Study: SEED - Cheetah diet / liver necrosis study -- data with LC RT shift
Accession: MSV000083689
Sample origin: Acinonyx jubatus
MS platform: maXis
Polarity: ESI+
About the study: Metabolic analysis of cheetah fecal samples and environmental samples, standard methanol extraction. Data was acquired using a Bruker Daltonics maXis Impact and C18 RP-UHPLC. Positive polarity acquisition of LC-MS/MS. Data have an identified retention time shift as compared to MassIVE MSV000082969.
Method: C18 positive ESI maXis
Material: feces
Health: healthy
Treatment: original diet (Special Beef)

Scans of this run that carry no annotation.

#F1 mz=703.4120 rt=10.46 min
671.3824 100
672.3882 41
703.4066 31
645.3698 16
685.4022 11
673.3946 9
123.0439 9
483.2222 8
197.0777 7
701.5646 6
209.0812 6
481.2477 6
271.1158 6
646.3625 6

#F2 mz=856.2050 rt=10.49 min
856.2067 100
355.0699 33
357.0674 31
356.0712 23
358.0698 17
431.0898 16
373.0964 13
223.0630 10
281.0519 10
299.0652 10
359.0253 10
372.1117 9
371.1049 8
361.0206 8

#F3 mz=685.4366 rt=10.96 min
685.4358 100
123.0448 12
211.0915 8
683.3185 8
177.0905 7
221.1158 6
683.6066 6
353.1565 6
683.4111 6
197.0783 6
237.1082 6
251.1252 6
277.1425 5
235.1289 5

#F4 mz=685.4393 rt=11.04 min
685.4337 100
683.6324 12
123.0428 9
197.0784 9
181.0832 8
683.5361 6
683.3770 6
158.9675 6
309.1697 6
137.0566 6
329.1631 5
195.0953 5
237.1157 5
281.0992 5

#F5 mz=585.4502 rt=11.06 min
585.4483 100
582.3712 15
209.0765 14
137.0588 12
123.0408 12
583.3735 11
197.0810 7
64.9792 6
181.0854 6
558.0234 6
162.9992 6
583.4200 6
132.9893 6
226.9511 6

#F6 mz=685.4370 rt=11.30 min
685.4363 100

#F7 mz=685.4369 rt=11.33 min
685.4365 100

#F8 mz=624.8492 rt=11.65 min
622.0284 100
158.9636 20
623.0336 19
540.0071 14
226.9507 14
216.9218 12
477.9916 7
123.0418 4
80.9488 4
209.0812 4
90.9779 4
393.9762 4
558.0143 4
267.1181 3

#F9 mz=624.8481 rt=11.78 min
622.0278 100
623.0349 18
226.9520 11
540.0072 10
158.9639 9
216.9235 7
90.9777 5
475.9932 4
123.0422 4
477.9915 3
218.9169 3
621.4255 3
137.0556 3
393.9760 3

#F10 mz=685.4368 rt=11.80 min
685.4366 100
226.9520 7
216.9231 6
158.9650 5
683.4421 4
90.9765 3
123.0461 3
132.9876 2
218.9238 2
683.6215 2
251.1275 2
137.0587 2
237.1053 2
683.3322 2

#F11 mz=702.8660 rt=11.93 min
226.9520 100
158.9641 50
90.9760 18
294.9386 17
701.3560 9
216.9217 8
362.9238 8
132.9850 7
243.9409 6
162.9981 6
137.0582 6
700.3461 5
209.0755 5
671.3842 5

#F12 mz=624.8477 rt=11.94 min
622.0300 100
623.0328 14
226.9508 12
540.0085 12
158.9632 10
216.9220 10
90.9779 6
476.0003 4
558.0214 4
393.9769 3
218.9220 3
477.9898 3
621.4216 3
209.0779 3

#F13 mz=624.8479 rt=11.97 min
622.0280 100
623.0318 20
226.9525 10
540.0118 9
158.9653 7
216.9217 6
477.9944 4
123.0417 3
393.9671 3
413.9791 3
218.9215 3
558.0220 3
90.9774 3
455.9864 2

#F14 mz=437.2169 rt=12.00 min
435.2172 100
162.9977 75
197.0795 38
193.0846 37
379.2076 36
251.1277 29
90.9779 27
299.1355 27
237.1120 26
209.0855 26
123.0457 25
177.0883 24
137.0560 21
241.0077 21
